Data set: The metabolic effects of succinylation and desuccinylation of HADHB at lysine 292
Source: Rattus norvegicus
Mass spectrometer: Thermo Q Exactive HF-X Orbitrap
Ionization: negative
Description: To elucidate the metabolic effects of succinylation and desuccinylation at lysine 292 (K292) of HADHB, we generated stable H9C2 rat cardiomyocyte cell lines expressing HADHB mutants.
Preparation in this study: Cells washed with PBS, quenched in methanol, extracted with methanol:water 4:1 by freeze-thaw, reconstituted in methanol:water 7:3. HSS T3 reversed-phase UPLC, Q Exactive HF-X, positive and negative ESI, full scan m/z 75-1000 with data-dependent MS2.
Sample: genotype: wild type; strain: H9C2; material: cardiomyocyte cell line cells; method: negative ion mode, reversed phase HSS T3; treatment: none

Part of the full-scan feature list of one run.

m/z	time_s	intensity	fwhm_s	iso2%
295.2631	513	1.2e7	7	-
106.0397	514	2.0e8	8	-
145.0512	514	1.9e7	5	-
131.0350	514	1.8e7	3	-
107.0352	514	1.8e7	9	-
128.0344	514	1.1e7	5	-
83.0241	514	1.0e7	9	-
130.0399	514	9.7e6	3	14
90.0085	514	8.3e6	3	-
157.0511	514	7.4e6	5	-
133.0507	514	6.6e6	5	-
283.2644	521	6.4e8	8	2
567.5315	521	3.0e7	5	9
319.2402	521	7.5e6	4	29
107.0353	522	2.3e7	4	7
145.0507	522	1.2e7	4	-
131.0351	522	1.1e7	4	-
106.0397	523	1.1e8	4	1
83.0241	523	8.2e6	4	-
309.2781	524	7.1e7	4	-
485.2810	524	2.2e7	25	4
473.2804	524	1.9e7	8	-
574.4962	524	1.5e7	7	42
239.0591	524	1.4e7	3	-
356.2632	524	9.5e6	8	-
141.0163	525	4.9e8	2	-
365.2661	525	3.8e7	2	-
273.1271	525	2.2e7	3	-
748.5251	525	2.1e7	6	-
248.0798	525	1.7e7	2	-
722.5128	525	1.6e7	6	18
598.5373	525	1.5e7	3	-
857.5190	525	1.5e7	3	-
747.5144	525	1.4e7	5	-
509.2902	525	1.3e7	5	11
773.5281	525	1.2e7	8	-
746.5073	525	1.0e7	6	-
464.3126	525	9.1e6	4	-
116.9716	525	9.0e6	2	-
538.5177	525	8.7e6	3	-
883.5308	526	4.0e7	4	-
885.5494	526	3.2e7	4	-
750.5419	526	1.0e7	7	21
483.2730	526	9.1e6	4	-
314.9786	526	7.5e6	2	-
201.0242	526	7.4e6	3	-
232.9755	527	5.4e7	4	100
217.0021	527	3.3e7	4	-
236.9696	527	1.8e7	4	13
235.9726	527	1.2e7	3	-
790.5591	527	8.8e6	6	-
231.9786	527	7.7e6	4	-
128.0344	527	3.7e7	33	-
761.5783	527	1.6e7	7	-
818.5946	527	1.3e7	6	22
208.9298	527	1.0e7	5	-
281.2485	527	8.8e6	14	-
78.9580	530	1.2e7	4	-
88.0393	531	1.0e7	13	-
89.0234	532	2.0e7	8	-
87.0078	532	7.5e6	8	-
201.9561	534	1.3e7	9	-
158.9378	534	1.3e7	9	-
116.9276	535	1.7e8	22	-
117.9275	535	1.9e7	23	-
114.9330	535	9.0e6	23	-
89.0234	537	2.4e7	5	-
88.0393	541	8.8e6	23	-
87.0078	545	9.2e6	14	-
87.0078	554	9.8e6	8	-
89.0234	560	3.3e7	29	-
87.0078	560	1.1e7	9	-
87.0078	567	1.1e7	6	-
89.0234	568	3.6e7	9	-
83.0241	569	7.1e6	11	-
87.0078	575	1.0e7	5	-
89.0234	578	3.6e7	7	-
87.0078	587	1.1e7	23	-
89.0234	596	4.1e7	17	-
